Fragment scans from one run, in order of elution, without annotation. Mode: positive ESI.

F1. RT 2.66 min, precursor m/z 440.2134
85.0294 (249), 110.0731 (553), 143.1180 (712), 156.0764 (228), 171.1143 (239), 190.0966 (251), 199.1069 (300), 217.1176 (878), 221.1009 (329), 235.1189 (258), 267.1109 (396), 354.1744 (226), 355.1558 (999), 355.6599 (258), 356.1437 (417), 378.1537 (339), 396.1510 (635), 424.1438 (431)

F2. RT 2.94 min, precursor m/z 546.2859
64.9982 (160), 101.0788 (192), 137.0752 (154), 170.0820 (186), 181.0590 (156), 184.0724 (352), 185.0556 (192), 201.1199 (234), 212.0691 (230), 213.0898 (206), 213.1173 (150), 229.0918 (999), 230.0801 (252), 231.0646 (170), 254.0715 (216), 314.1335 (198), 329.1604 (202), 330.1663 (248)

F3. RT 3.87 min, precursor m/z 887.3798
162.0544 (159), 275.1637 (165), 310.0879 (215), 383.1960 (218), 424.1482 (179), 479.1904 (165), 491.2811 (162), 554.2231 (240), 556.6546 (176), 585.0880 (173), 657.4463 (215), 669.2517 (167), 672.8726 (173), 772.3671 (218), 782.3340 (179), 784.3281 (212), 885.4595 (204), 887.3763 (999)

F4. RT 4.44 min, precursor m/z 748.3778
120.0799 (261), 159.0941 (164), 173.0957 (150), 183.1028 (157), 203.1015 (999), 233.1509 (147), 244.1636 (166), 260.1176 (150), 261.1626 (195), 378.1768 (150), 383.1956 (154), 441.2661 (140), 458.2845 (140), 480.2831 (224), 545.2785 (193), 565.2510 (150), 585.3038 (152), 594.7581 (159)

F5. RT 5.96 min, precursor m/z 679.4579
125.0733 (93), 129.1114 (93), 136.0762 (88), 152.1196 (101), 177.1138 (109), 186.1278 (118), 227.1389 (105), 325.2397 (112), 326.1689 (94), 337.2288 (101), 351.1685 (93), 357.2855 (115), 524.2532 (90), 577.9830 (97), 594.2393 (91), 606.0093 (93), 662.2914 (94), 679.4552 (999)

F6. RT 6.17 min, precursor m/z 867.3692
124.0194 (69), 148.9659 (51), 184.0695 (68), 227.9723 (64), 234.0967 (67), 322.2207 (64), 437.1915 (146), 441.9548 (65), 447.1646 (53), 453.1655 (999), 454.1657 (299), 455.1672 (243), 456.1603 (80), 507.2250 (52), 519.2354 (72), 702.4310 (55), 781.0565 (59), 811.4745 (55)

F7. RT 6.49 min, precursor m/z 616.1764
218.1495 (58), 275.1046 (55), 289.1368 (56), 300.9297 (54), 305.0611 (54), 337.1022 (107), 345.2122 (52), 369.1630 (48), 377.0226 (54), 499.0802 (54), 533.8469 (71), 543.1603 (51), 557.1670 (242), 558.1713 (128), 558.2531 (53), 559.1523 (52), 577.1578 (49), 616.1780 (999)

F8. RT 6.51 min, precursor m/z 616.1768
123.0431 (71), 184.0861 (56), 219.0761 (54), 282.2726 (60), 287.1962 (53), 337.1053 (95), 346.6908 (54), 441.3391 (85), 462.4862 (59), 480.1404 (65), 498.1517 (61), 543.1690 (60), 557.1605 (351), 557.2381 (60), 557.6869 (55), 558.1658 (71), 614.1841 (162), 616.1746 (999)

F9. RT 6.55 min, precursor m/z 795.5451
98.8774 (139), 147.1110 (147), 175.1327 (150), 234.1883 (150), 256.8802 (136), 276.1339 (142), 410.8625 (152), 424.2914 (136), 445.2463 (139), 447.2115 (142), 507.2841 (139), 516.1516 (155), 593.3098 (147), 616.1669 (139), 622.7223 (142), 693.0123 (136), 727.2460 (147), 795.5410 (999)

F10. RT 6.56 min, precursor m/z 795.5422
60.9929 (137), 123.0784 (135), 131.0841 (168), 140.0257 (140), 177.0690 (186), 184.0693 (147), 212.8819 (149), 217.1023 (140), 248.1089 (175), 347.0202 (156), 437.1836 (135), 473.2069 (265), 495.7322 (142), 500.2749 (212), 528.2894 (142), 610.1274 (161), 617.8359 (161), 795.5408 (999)

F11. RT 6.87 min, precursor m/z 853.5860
104.1085 (106), 105.1061 (113), 116.0712 (144), 120.0844 (124), 175.1328 (104), 275.1571 (120), 340.2915 (102), 399.4395 (113), 515.3303 (115), 518.3239 (329), 519.3268 (129), 522.3530 (160), 544.3373 (295), 600.2836 (106), 640.4722 (119), 763.1071 (111), 774.8650 (108), 853.5863 (999)

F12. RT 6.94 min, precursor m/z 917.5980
142.0282 (59), 198.0512 (59), 216.0647 (48), 339.2882 (357), 340.2943 (128), 396.2633 (63), 419.2546 (80), 438.2977 (511), 438.3622 (46), 439.3026 (104), 460.2768 (46), 462.2990 (203), 463.2991 (112), 480.3073 (999), 480.3698 (101), 481.3108 (307), 481.3830 (48), 482.3188 (69)

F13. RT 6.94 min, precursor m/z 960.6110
184.0725 (44), 339.2882 (354), 340.2901 (51), 462.2940 (102), 480.3069 (999), 480.3840 (67), 481.3102 (267), 482.3151 (48), 522.3516 (306), 523.3582 (63), 524.2694 (90), 524.3555 (44)

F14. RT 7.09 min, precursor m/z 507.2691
89.0461 (131), 97.1006 (140), 104.0105 (146), 104.1082 (426), 116.8499 (180), 120.0844 (129), 167.9799 (204), 177.0082 (138), 184.0740 (999), 185.0729 (266), 197.1339 (144), 235.1019 (153), 244.0892 (129), 365.3068 (218), 366.3055 (149), 447.2246 (293), 489.4366 (144), 507.2730 (158)

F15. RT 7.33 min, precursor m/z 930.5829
181.1232 (159), 261.2251 (134), 292.7441 (123), 338.2776 (203), 339.2838 (201), 339.3936 (125), 340.2915 (148), 341.3034 (999), 341.7892 (119), 342.3019 (209), 467.1920 (115), 473.2526 (127), 474.2521 (119), 482.3231 (364), 493.2128 (148), 504.2955 (188), 532.2354 (148), 607.1605 (115)

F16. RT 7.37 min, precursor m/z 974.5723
184.0713 (282), 186.0167 (147), 337.2802 (140), 341.3043 (781), 421.2679 (243), 422.2741 (181), 508.2990 (788), 509.3178 (230), 515.2397 (145), 524.3697 (282), 525.3738 (225), 525.7521 (152), 526.3133 (999), 527.3137 (266), 548.2985 (188), 955.7295 (158), 969.6666 (168), 970.6705 (186)

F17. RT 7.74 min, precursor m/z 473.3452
125.0001 (69), 149.1457 (72), 153.0897 (72), 168.0400 (80), 173.1340 (66), 177.0743 (74), 180.9066 (55), 201.1115 (56), 231.8065 (74), 255.1341 (69), 265.0623 (80), 271.8531 (77), 279.1082 (74), 306.0823 (88), 327.0781 (60), 339.2545 (67), 347.0721 (75), 473.3456 (999)

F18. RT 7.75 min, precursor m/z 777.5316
131.0682 (102), 217.0848 (92), 223.9418 (120), 247.8397 (119), 308.2947 (102), 337.2838 (96), 352.9742 (94), 353.1833 (126), 385.2766 (103), 415.1731 (135), 437.1587 (92), 516.3369 (102), 591.5197 (117), 653.3647 (96), 735.1317 (102), 755.0613 (96), 765.8824 (92), 777.5302 (999)

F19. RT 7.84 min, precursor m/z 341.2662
65.9973 (114), 79.0528 (121), 106.0866 (133), 148.0747 (107), 149.1093 (109), 164.9290 (109), 184.0726 (117), 185.0285 (88), 186.1361 (55), 195.1184 (121), 239.1363 (131), 255.2421 (71), 292.1934 (114), 296.2993 (147), 297.2954 (119), 300.8845 (95), 341.2663 (999)

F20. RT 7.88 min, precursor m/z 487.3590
105.0368 (69), 119.0931 (68), 127.0150 (69), 149.1020 (57), 163.0504 (63), 176.9156 (55), 189.1641 (81), 255.1690 (65), 280.2285 (60), 284.9502 (66), 312.1776 (115), 345.2303 (57), 368.2807 (56), 375.1794 (62), 419.2007 (53), 437.2002 (65), 466.3415 (59), 487.3631 (999)

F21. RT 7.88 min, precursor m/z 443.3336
109.1031 (94), 118.0822 (94), 124.1215 (158), 149.0923 (104), 206.1149 (120), 207.0664 (96), 209.1109 (102), 216.7715 (128), 217.1170 (124), 227.1451 (104), 279.1613 (138), 280.1619 (122), 309.1783 (132), 371.2929 (100), 386.1941 (134), 400.3178 (98), 431.2189 (100), 443.3370 (999)

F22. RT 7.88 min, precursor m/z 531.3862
89.0048 (280), 102.0553 (132), 135.0095 (197), 140.0727 (134), 144.0173 (125), 164.9284 (118), 170.0872 (122), 195.0018 (122), 212.1372 (139), 225.1124 (127), 238.9272 (118), 298.1534 (146), 314.9972 (129), 319.1244 (139), 367.2628 (125), 432.7228 (129), 529.4689 (122), 531.3846 (999)

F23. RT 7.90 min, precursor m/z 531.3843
86.0995 (113), 138.0706 (113), 142.9503 (136), 148.9878 (125), 176.9894 (106), 205.0641 (104), 221.1244 (108), 235.1381 (104), 242.1487 (113), 303.1849 (104), 320.2009 (113), 321.1869 (140), 417.2002 (108), 425.1717 (113), 455.1194 (111), 472.2535 (128), 529.3538 (138), 531.3816 (999)

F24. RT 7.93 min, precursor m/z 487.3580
123.9972 (110), 132.1031 (118), 137.1331 (106), 145.1044 (86), 158.0229 (120), 225.0820 (100), 242.2754 (100), 283.9304 (84), 301.1355 (94), 303.2711 (96), 305.2162 (79), 313.2701 (96), 373.1713 (110), 386.2245 (91), 405.3039 (81), 440.3138 (94), 485.0607 (84), 487.3586 (999)

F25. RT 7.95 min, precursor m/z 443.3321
98.9841 (58), 109.0677 (92), 121.1015 (80), 148.1108 (80), 150.1280 (59), 163.1104 (73), 182.1287 (77), 189.8233 (80), 228.1526 (67), 280.1617 (58), 311.1876 (56), 314.2856 (92), 338.8588 (59), 353.8669 (58), 366.4363 (69), 413.2388 (69), 441.2910 (72), 443.3322 (999)

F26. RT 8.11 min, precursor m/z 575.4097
89.0602 (132), 95.0877 (120), 100.0869 (138), 146.1122 (158), 186.0737 (129), 209.1081 (120), 283.2582 (154), 295.2151 (125), 341.1831 (167), 347.2055 (143), 397.2890 (163), 411.2455 (143), 462.2083 (145), 490.3254 (152), 509.3145 (147), 511.3442 (178), 515.3190 (138), 575.4125 (999)

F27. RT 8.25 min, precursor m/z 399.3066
83.0884 (132), 108.0920 (146), 109.1009 (93), 135.1201 (95), 153.9934 (113), 158.1030 (93), 181.1684 (113), 188.0908 (119), 190.9945 (140), 199.0865 (93), 203.1799 (146), 221.0652 (109), 238.1440 (157), 296.2881 (274), 347.1641 (103), 358.1575 (105), 382.4329 (109), 399.3070 (999)

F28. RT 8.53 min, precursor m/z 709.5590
184.0729 (55), 351.2475 (55), 353.2667 (999), 354.2680 (217), 379.2817 (731), 380.2847 (256)

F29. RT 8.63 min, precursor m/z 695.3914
183.0194 (115), 183.0651 (128), 184.0805 (122), 189.0040 (122), 199.0643 (117), 212.0299 (115), 216.9089 (151), 337.1679 (413), 337.2192 (181), 339.1628 (309), 340.1632 (153), 364.2906 (138), 379.2791 (368), 380.2823 (151), 412.0840 (121), 413.2630 (119), 429.3136 (122), 695.3931 (999)

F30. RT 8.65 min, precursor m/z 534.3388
87.0446 (53), 113.8905 (55), 115.0325 (56), 117.0733 (48), 146.9976 (49), 165.1357 (50), 203.0696 (54), 251.0498 (169), 272.7483 (48), 307.1076 (221), 322.1711 (53), 363.1712 (148), 389.2154 (62), 422.2173 (95), 474.3092 (65), 497.2697 (71), 531.3468 (67), 534.3391 (999)

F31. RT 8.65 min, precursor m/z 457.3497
98.0647 (48), 111.1180 (54), 135.1162 (119), 137.0565 (51), 149.1381 (73), 183.1162 (57), 223.0441 (64), 277.0957 (52), 287.1621 (53), 310.1330 (60), 319.2093 (55), 340.2837 (70), 365.3032 (70), 376.1924 (55), 412.9196 (63), 455.3498 (57), 455.3867 (53), 457.3497 (999)

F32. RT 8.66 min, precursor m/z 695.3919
130.0867 (167), 152.0338 (135), 185.0202 (144), 213.1138 (136), 215.0421 (129), 239.0640 (136), 261.2634 (131), 325.2105 (131), 337.1652 (999), 337.2326 (171), 338.1687 (174), 339.1650 (423), 339.2075 (197), 339.2234 (224), 339.2848 (199), 381.2901 (155), 413.2285 (171), 695.3889 (262)

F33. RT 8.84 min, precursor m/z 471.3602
112.9988 (115), 159.0921 (124), 161.0841 (143), 164.9878 (119), 165.0925 (115), 169.0312 (237), 209.0679 (124), 227.1901 (128), 229.8887 (130), 249.2594 (117), 286.2806 (135), 287.0952 (139), 341.2382 (126), 341.2970 (193), 355.8258 (145), 357.1507 (117), 419.2416 (126), 471.3648 (999)

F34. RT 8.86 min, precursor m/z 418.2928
109.0678 (155), 109.0990 (124), 121.1038 (145), 127.0845 (122), 135.0995 (172), 137.0566 (117), 146.9785 (131), 189.1340 (157), 195.1185 (129), 264.7648 (153), 305.2032 (117), 306.1686 (248), 321.1376 (145), 356.3172 (131), 362.2403 (126), 414.6549 (117), 416.2727 (210), 418.2945 (999)

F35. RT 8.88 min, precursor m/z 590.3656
105.0734 (112), 184.0725 (113), 204.0962 (133), 216.1367 (130), 244.1286 (137), 260.1316 (126), 262.1413 (429), 280.1544 (268), 293.2099 (237), 305.1712 (163), 321.2410 (289), 418.2148 (120), 470.3197 (128), 478.2397 (120), 530.3404 (537), 531.3444 (193), 588.3467 (123), 590.3657 (999)

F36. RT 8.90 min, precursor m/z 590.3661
206.0494 (171), 216.1328 (203), 234.1517 (229), 234.1945 (138), 244.1342 (201), 262.1393 (199), 263.1919 (166), 321.2385 (166), 358.1967 (157), 418.2193 (162), 470.3252 (224), 528.3159 (196), 530.3453 (391), 531.3500 (140), 587.4110 (199), 588.3591 (162), 588.4138 (261), 590.3640 (999)

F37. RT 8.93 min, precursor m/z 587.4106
185.0934 (112), 189.1340 (122), 216.1369 (191), 239.2316 (126), 262.1429 (102), 280.1566 (121), 281.1677 (103), 298.1518 (121), 365.1365 (131), 402.2532 (102), 421.2564 (215), 422.2585 (202), 467.2994 (102), 503.2984 (115), 530.3512 (357), 531.3387 (107), 585.3880 (191), 587.4111 (999)

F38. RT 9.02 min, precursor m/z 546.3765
153.0918 (82), 179.0771 (101), 197.0791 (88), 207.0686 (112), 258.1441 (104), 276.1586 (115), 288.1192 (90), 302.8385 (95), 377.1917 (117), 378.2241 (98), 388.2586 (101), 396.9553 (108), 434.2520 (430), 435.2516 (122), 489.3233 (133), 543.2905 (105), 544.3909 (111), 546.3748 (999)

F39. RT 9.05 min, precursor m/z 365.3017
85.0128 (579), 95.0857 (662), 111.1305 (999), 135.1201 (558), 136.0413 (641), 138.0519 (579), 145.0231 (568), 159.1245 (579), 164.9134 (620), 169.0360 (547), 214.1335 (589), 214.1684 (673), 239.1635 (778), 240.2284 (536), 264.2599 (620), 280.2181 (526), 324.3284 (547), 329.2093 (631)

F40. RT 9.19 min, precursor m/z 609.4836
109.0305 (45), 137.1335 (45), 173.0216 (55), 185.9274 (54), 213.1721 (44), 226.1815 (47), 242.1096 (45), 258.1212 (54), 259.1506 (52), 295.1743 (46), 327.2264 (999), 328.2303 (439), 329.2306 (122), 548.3599 (57), 577.5251 (49), 606.4427 (47), 606.4644 (65), 607.3917 (76)

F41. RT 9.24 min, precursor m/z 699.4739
91.0531 (208), 117.0907 (157), 157.1038 (164), 175.1306 (141), 181.0911 (148), 184.0744 (999), 186.1226 (302), 233.1711 (184), 244.1608 (139), 335.1880 (134), 366.1497 (148), 400.2663 (155), 403.3094 (148), 418.8102 (152), 511.1779 (137), 618.4638 (137), 650.6340 (166), 699.4786 (300)

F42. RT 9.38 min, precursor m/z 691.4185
175.1531 (124), 178.7897 (105), 184.0736 (162), 203.1093 (142), 234.0026 (96), 234.1821 (104), 243.2233 (110), 249.1116 (102), 309.1257 (94), 329.1555 (96), 389.2429 (89), 434.9873 (101), 444.9651 (102), 505.3283 (96), 552.3101 (115), 592.7188 (120), 621.4130 (105), 691.4136 (999)

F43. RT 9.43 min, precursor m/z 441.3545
77.0351 (110), 125.0290 (129), 159.1272 (166), 177.0876 (139), 180.9039 (137), 188.0830 (108), 209.1943 (110), 217.8558 (108), 278.8293 (112), 310.3143 (108), 328.1977 (137), 347.3129 (104), 348.1877 (110), 382.3520 (106), 402.2413 (106), 421.3648 (116), 433.0331 (114), 441.3550 (999)

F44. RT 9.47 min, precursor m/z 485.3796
83.0975 (179), 93.0671 (121), 137.0635 (123), 148.9976 (121), 190.1248 (100), 209.1251 (108), 243.2605 (110), 246.0714 (123), 284.2692 (125), 307.1925 (164), 311.2999 (112), 314.2001 (142), 345.2274 (100), 360.0375 (142), 416.8431 (110), 460.3763 (117), 483.1413 (110), 485.3794 (999)

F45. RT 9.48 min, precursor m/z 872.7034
102.0914 (96), 184.0749 (999), 219.1056 (96), 284.1888 (94), 289.9920 (106), 307.2238 (103), 357.2517 (99), 381.9980 (101), 456.3545 (94), 457.2042 (119), 485.0789 (113), 504.2393 (105), 520.2646 (110), 537.3850 (161), 690.6537 (97), 691.3696 (106), 703.5595 (106), 872.6908 (117)

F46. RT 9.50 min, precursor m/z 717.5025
83.8749 (238), 115.0781 (416), 117.0923 (422), 175.1357 (493), 184.0744 (999), 185.0771 (436), 186.1294 (382), 204.0869 (718), 235.1566 (238), 237.1085 (238), 251.1395 (261), 307.2797 (298), 349.2578 (305), 375.8649 (221), 400.8030 (228), 563.3717 (241), 577.5310 (231), 578.5223 (342)

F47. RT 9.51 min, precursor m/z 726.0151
115.0752 (252), 117.0925 (999), 118.0951 (402), 157.1063 (259), 159.1372 (236), 184.0724 (455), 186.1250 (335), 215.1413 (239), 233.1731 (335), 281.1375 (299), 305.1682 (232), 361.2717 (518), 364.2597 (349), 365.2637 (275), 608.4048 (272), 685.4319 (714), 686.4296 (262), 723.4216 (405)

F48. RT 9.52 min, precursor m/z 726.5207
117.0899 (444), 175.1332 (646), 186.1217 (999), 187.1329 (289), 191.1269 (232), 215.1405 (504), 233.1734 (434), 270.7369 (266), 333.4146 (232), 355.1627 (222), 360.2549 (326), 361.2736 (518), 362.2746 (414), 380.1864 (252), 585.5200 (343), 685.4365 (720), 686.4426 (757), 723.4190 (262)

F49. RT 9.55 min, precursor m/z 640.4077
87.0474 (194), 181.0859 (184), 200.1192 (353), 203.1228 (171), 203.1425 (199), 204.0797 (169), 235.1692 (166), 285.8303 (191), 313.2079 (171), 315.3257 (199), 323.1215 (162), 342.7714 (164), 357.2336 (159), 361.3180 (181), 464.3223 (162), 511.4076 (164), 637.3967 (293), 640.4070 (999)

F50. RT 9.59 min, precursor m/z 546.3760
119.0496 (110), 137.0585 (157), 152.0730 (107), 165.0551 (251), 166.0565 (107), 183.0661 (190), 282.8297 (107), 303.1625 (133), 311.2998 (107), 360.1753 (134), 377.1924 (141), 432.2348 (190), 434.2499 (512), 435.2552 (214), 489.3129 (107), 543.4190 (489), 544.4208 (115), 546.3740 (999)

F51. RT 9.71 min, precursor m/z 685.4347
143.1051 (34), 184.8906 (29), 205.1088 (29), 228.0838 (30), 281.1710 (31), 312.0336 (29), 315.2831 (32), 325.2149 (29), 335.2025 (28), 403.0909 (35), 478.6518 (31), 524.1854 (30), 608.3883 (38), 609.4108 (38), 633.5284 (34), 664.4592 (46), 683.4424 (32), 685.4339 (999)

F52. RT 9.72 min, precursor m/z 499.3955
105.0388 (128), 134.9632 (103), 157.0976 (130), 163.0910 (105), 177.0584 (107), 184.0806 (136), 193.1050 (105), 247.0048 (115), 282.2120 (105), 329.1053 (111), 374.3020 (121), 399.2380 (145), 461.4351 (132), 464.4290 (147), 496.4913 (128), 496.8438 (145), 497.8280 (124), 499.3970 (999)

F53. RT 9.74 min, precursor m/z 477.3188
77.0403 (119), 153.0526 (315), 155.0165 (100), 171.0269 (98), 206.9119 (119), 218.9985 (96), 243.0592 (102), 258.1856 (181), 259.1952 (113), 307.1090 (122), 311.2856 (113), 312.2956 (109), 351.2991 (109), 365.1902 (262), 442.1895 (106), 475.2834 (94), 475.3800 (107), 477.3175 (999)

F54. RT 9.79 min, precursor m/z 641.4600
216.1349 (197), 234.1481 (272), 235.1327 (176), 235.1459 (156), 253.1385 (167), 262.1469 (238), 278.1338 (227), 280.1525 (999), 296.1489 (195), 298.1637 (583), 317.1756 (187), 335.2282 (180), 472.2879 (156), 477.3187 (793), 478.3223 (405), 540.3225 (180), 584.3854 (354), 639.4286 (214)

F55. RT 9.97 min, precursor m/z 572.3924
113.0987 (103), 202.1199 (147), 221.1397 (109), 230.1149 (186), 248.0893 (122), 248.1284 (199), 265.1467 (126), 265.1823 (101), 266.1397 (287), 317.1143 (92), 348.1389 (296), 400.2477 (308), 457.2886 (113), 460.2724 (247), 462.2765 (120), 512.3766 (178), 569.4410 (100), 572.3915 (999)

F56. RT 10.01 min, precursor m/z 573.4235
177.0905 (119), 193.1227 (167), 220.0935 (177), 247.1038 (169), 266.1368 (198), 288.1254 (121), 331.2344 (206), 349.1760 (135), 359.2347 (364), 361.2159 (109), 400.2425 (138), 409.3010 (145), 427.3149 (135), 461.2976 (357), 462.2925 (175), 512.3626 (113), 571.4252 (233), 573.4231 (999)

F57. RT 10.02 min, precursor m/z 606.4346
189.1150 (134), 190.1265 (186), 207.1389 (144), 217.1294 (217), 235.1320 (139), 245.1154 (206), 258.1487 (375), 276.1591 (999), 322.1648 (496), 323.1683 (211), 336.1827 (447), 364.1728 (140), 365.1755 (147), 436.3146 (217), 494.3153 (157), 603.4047 (215), 604.4041 (165), 606.4371 (227)

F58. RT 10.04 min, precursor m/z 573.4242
101.0598 (132), 177.0889 (171), 193.0499 (122), 193.1189 (137), 205.0861 (132), 221.0510 (141), 247.1059 (216), 248.0878 (205), 253.7296 (130), 265.1176 (137), 292.1936 (119), 292.2445 (135), 331.2356 (169), 349.1847 (120), 439.1521 (141), 527.3627 (150), 532.4053 (139), 573.4243 (999)

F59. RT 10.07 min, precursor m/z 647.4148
165.0873 (219), 235.1332 (317), 252.2686 (158), 263.1274 (205), 281.1418 (175), 282.1451 (265), 296.2269 (175), 312.3216 (147), 336.1493 (149), 353.1833 (154), 365.2390 (163), 379.3144 (189), 447.7119 (154), 475.2635 (210), 587.3951 (256), 590.4516 (149), 645.4879 (245), 647.4150 (999)

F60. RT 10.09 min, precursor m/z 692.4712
87.0503 (132), 103.0457 (120), 179.0956 (112), 184.8797 (109), 200.1231 (107), 284.1519 (150), 368.1280 (119), 436.2820 (110), 520.3278 (134), 551.3344 (137), 554.5785 (119), 610.4673 (114), 632.4495 (297), 633.4493 (203), 689.5134 (607), 690.5161 (397), 690.5856 (117), 692.4633 (999)

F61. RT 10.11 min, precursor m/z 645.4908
99.0793 (71), 172.0426 (67), 177.1147 (70), 263.1276 (64), 281.1357 (104), 285.8170 (68), 299.1530 (58), 303.1545 (78), 362.1991 (62), 393.1046 (71), 419.8040 (62), 447.2627 (68), 475.2514 (59), 479.3398 (59), 504.4101 (60), 598.4446 (58), 630.6406 (67), 645.4916 (999)

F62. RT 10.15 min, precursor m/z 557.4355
111.0407 (39), 135.1135 (48), 154.0605 (48), 239.8841 (43), 251.2533 (38), 273.1923 (46), 284.8129 (40), 335.1082 (45), 338.0622 (41), 359.2051 (38), 371.1631 (43), 421.9081 (41), 450.3199 (48), 494.3219 (44), 504.1242 (39), 515.3171 (104), 555.4255 (45), 557.4379 (999)

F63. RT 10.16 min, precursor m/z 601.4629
68.0837 (68), 141.1523 (77), 239.9483 (88), 249.1776 (72), 265.2564 (84), 269.0938 (81), 313.2003 (68), 322.1554 (89), 329.0510 (76), 341.7155 (79), 351.2022 (72), 371.1587 (70), 427.3143 (70), 433.3253 (76), 459.3406 (73), 486.3408 (81), 558.4707 (84), 601.4648 (999)

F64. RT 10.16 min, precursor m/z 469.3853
123.1114 (69), 154.0799 (85), 170.0379 (91), 183.0705 (75), 236.7475 (108), 247.2047 (108), 280.1418 (94), 291.9724 (88), 300.0780 (65), 325.0499 (93), 333.1964 (68), 355.1247 (66), 364.2897 (94), 367.1865 (87), 372.1743 (63), 376.2195 (81), 405.4007 (66), 469.3849 (999)

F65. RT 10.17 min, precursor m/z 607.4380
145.0975 (113), 217.1169 (172), 276.1606 (342), 276.1932 (90), 281.1375 (118), 304.1621 (411), 322.0000 (98), 322.1646 (999), 322.6781 (90), 323.1688 (133), 434.2888 (211), 435.2937 (113), 437.1931 (102), 466.3327 (94), 604.3995 (113), 605.4105 (122), 605.4763 (92), 607.4365 (220)

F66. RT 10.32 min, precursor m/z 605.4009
123.0401 (174), 162.9109 (194), 235.1284 (177), 248.1341 (194), 250.1768 (208), 277.1822 (202), 278.1793 (185), 282.1520 (166), 322.1588 (230), 331.2112 (196), 362.1912 (205), 363.2210 (194), 421.2559 (174), 434.3024 (177), 441.2858 (225), 603.4117 (999), 603.5172 (166), 605.3986 (977)

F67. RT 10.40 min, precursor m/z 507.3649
97.1005 (158), 124.0439 (118), 166.0591 (116), 184.8835 (116), 192.0262 (118), 211.0635 (129), 243.1303 (125), 283.1642 (136), 324.2260 (127), 347.1792 (143), 379.8137 (143), 381.0467 (123), 395.2307 (167), 395.2410 (156), 396.0138 (116), 469.2863 (118), 504.3009 (156), 507.3606 (999)

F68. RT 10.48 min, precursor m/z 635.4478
268.3051 (124), 282.3064 (147), 303.0258 (109), 339.1590 (126), 356.1255 (140), 359.2157 (107), 399.2563 (118), 473.3040 (114), 482.5333 (111), 502.7094 (112), 511.5550 (155), 521.3069 (338), 522.3145 (215), 523.3177 (223), 529.8619 (116), 632.9225 (114), 633.4313 (326), 635.4448 (999)

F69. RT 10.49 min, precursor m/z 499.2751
155.1775 (179), 162.9945 (179), 163.0706 (179), 176.0389 (172), 182.9146 (165), 182.9603 (182), 207.1407 (168), 297.1103 (179), 455.3024 (172), 457.2717 (288), 460.1719 (172), 488.3376 (175), 496.3343 (412), 496.4185 (203), 497.3569 (196), 497.4243 (165), 497.5751 (240), 499.2709 (999)

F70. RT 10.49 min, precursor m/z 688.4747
177.1192 (93), 190.9007 (155), 228.0897 (97), 251.0972 (116), 252.1203 (92), 262.1415 (94), 306.1305 (117), 431.2477 (94), 521.3754 (118), 521.4581 (94), 626.4408 (166), 628.4619 (106), 632.4323 (127), 632.4644 (140), 650.8975 (94), 685.4422 (362), 686.4570 (345), 688.4736 (999)

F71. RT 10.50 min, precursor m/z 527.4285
95.0897 (163), 118.9673 (106), 123.1247 (129), 156.9356 (170), 184.8852 (111), 190.8931 (152), 191.9052 (138), 242.0407 (116), 244.0364 (122), 284.3029 (118), 303.1021 (125), 351.2433 (109), 394.0307 (111), 425.0902 (122), 481.4042 (111), 524.5948 (156), 525.4058 (120), 527.4266 (999)

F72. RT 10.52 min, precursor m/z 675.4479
117.0886 (184), 133.0832 (154), 134.0158 (174), 157.1259 (164), 284.8167 (211), 293.7144 (162), 325.2402 (157), 342.7713 (152), 345.1708 (171), 353.2471 (189), 415.0235 (176), 452.2834 (184), 455.9009 (152), 556.3594 (154), 672.4412 (380), 673.4056 (169), 673.5245 (408), 675.4473 (999)

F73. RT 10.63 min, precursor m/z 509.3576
123.1157 (132), 135.0069 (152), 162.0562 (143), 194.9904 (112), 208.8778 (119), 229.0511 (112), 237.8895 (114), 256.2558 (130), 283.2591 (137), 284.9900 (121), 326.9194 (110), 369.1657 (130), 381.3336 (121), 397.2274 (116), 398.2398 (143), 404.0526 (128), 409.7989 (177), 509.3572 (999)

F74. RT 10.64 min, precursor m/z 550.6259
108.1106 (116), 140.0631 (95), 142.9384 (93), 149.0242 (119), 175.9542 (99), 188.0881 (99), 218.9159 (99), 248.9421 (102), 284.8122 (108), 331.2033 (108), 370.2130 (93), 461.3020 (97), 495.3289 (106), 501.5376 (101), 533.5009 (99), 548.4219 (164), 548.4505 (95), 550.6300 (999)

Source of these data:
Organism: Mus musculus
MS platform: maXis
Study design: Metabolomes of organs from germ-free and specific pathogen free female mice were profiled to see how the microbiota shapes the chemistry of many body sites. Tissues were extracted with ethanol-water or methanol-water, with blanks and pooled mixes included.
Genotype: germ free
Health: healthy
Extract: methanol-water (1:1)
Method: extraction methanol-water (1:1); C18 positive ESI
Sex: female
Study: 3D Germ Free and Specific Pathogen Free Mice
